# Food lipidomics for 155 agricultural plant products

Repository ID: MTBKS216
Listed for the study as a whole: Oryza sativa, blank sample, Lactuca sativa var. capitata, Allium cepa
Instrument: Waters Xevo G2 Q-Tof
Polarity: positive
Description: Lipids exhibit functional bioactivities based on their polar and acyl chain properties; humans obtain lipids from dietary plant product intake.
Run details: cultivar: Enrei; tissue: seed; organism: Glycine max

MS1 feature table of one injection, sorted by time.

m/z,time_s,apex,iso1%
898.7478,389,1.9e3,87
251.1868,389,1.5e3,-
714.5066,389,1.2e3,-
1004.7559,389,8.4e2,-
964.7637,389,8.2e2,-
986.8093,391,1.2e3,-
690.5126,391,1.0e3,55
902.7637,391,9.4e2,-
920.7801,391,9.3e2,64
213.1082,391,6.6e2,-
956.7855,393,2.0e3,57
149.0265,393,1.4e3,-
1008.7912,393,1.3e3,67
975.8297,393,1.0e3,-
782.5770,393,9.1e2,-
954.7177,394,1.5e3,-
892.7194,394,1.4e3,-
938.7229,394,9.5e2,-
976.8168,394,7.5e2,-
260.1510,394,5.6e2,-
213.1127,396,7.3e2,-
894.7469,398,2.1e3,-
969.7980,398,1.6e3,-
929.6609,398,1.5e3,-
922.7658,398,8.1e2,-
1028.8507,400,2.1e3,92
934.6812,400,2.0e3,-
992.8289,400,9.7e2,47
165.0948,400,6.2e2,-
968.7898,402,8.9e2,-
996.8309,402,6.8e2,-
896.7355,404,1.7e3,-
427.3796,404,1.7e3,-
883.7652,404,1.2e3,-
848.7168,404,1.1e3,-
103.1136,404,1.0e3,-
392.2910,405,1.6e3,-
190.9582,405,1.4e3,-
169.0841,405,1.4e3,-
420.3199,405,9.9e2,-
881.7841,405,5.6e2,87
1031.8602,407,1.4e3,-
985.8330,407,1.3e3,-
914.6374,408,2.1e3,-
867.6925,408,1.0e3,-
916.9092,408,9.2e2,-
836.7341,408,6.7e2,75
714.5266,408,6.1e2,-
195.1277,408,5.6e2,-
1030.8715,410,1.4e3,-
1004.8573,410,1.3e3,-
985.7848,410,9.5e2,-
959.7825,410,9.3e2,-
915.9216,410,9.2e2,-
293.1959,410,8.4e2,-
970.8040,410,6.6e2,-
871.7321,412,1.6e3,88
962.8286,412,1.4e3,-
909.6737,412,1.4e3,-
1026.8254,414,2.0e3,-
188.9588,414,2.0e3,-
917.6954,414,1.7e3,-
915.9391,414,1.3e3,-
910.9690,414,1.2e3,-
964.8436,414,9.1e2,-
882.7486,414,9.1e2,-
972.8090,414,6.3e2,-
915.0699,414,6.1e2,-
915.0988,414,5.9e2,-
896.7615,416,1.3e3,-
966.8012,416,1.3e3,56
1041.8462,416,1.1e3,-
1028.8274,416,1.1e3,-
155.1088,416,6.6e2,-
990.8059,416,6.1e2,-
994.8204,416,5.8e2,-
943.8191,418,1.8e3,-
876.7592,420,1.5e3,-
211.1353,420,1.1e3,-
783.5651,420,6.6e2,-
170.1291,422,2.2e3,-
427.3746,422,1.4e3,-
171.1421,422,1.2e3,-
427.3815,424,1.6e3,-
961.8363,424,1.4e3,-
193.1449,424,1.0e3,-
129.1035,424,8.3e2,-
690.4952,424,8.2e2,-
945.8060,424,5.5e2,-
961.8199,425,1.6e3,-
905.7632,425,1.3e3,-
913.6265,425,1.1e3,-
891.9085,425,7.6e2,-
990.8378,425,7.3e2,-
907.6720,427,2.0e3,52
599.4926,427,1.0e3,-
975.8262,427,7.6e2,-
992.8761,427,5.7e2,-
715.5190,427,5.6e2,-
1003.8235,429,1.2e3,-
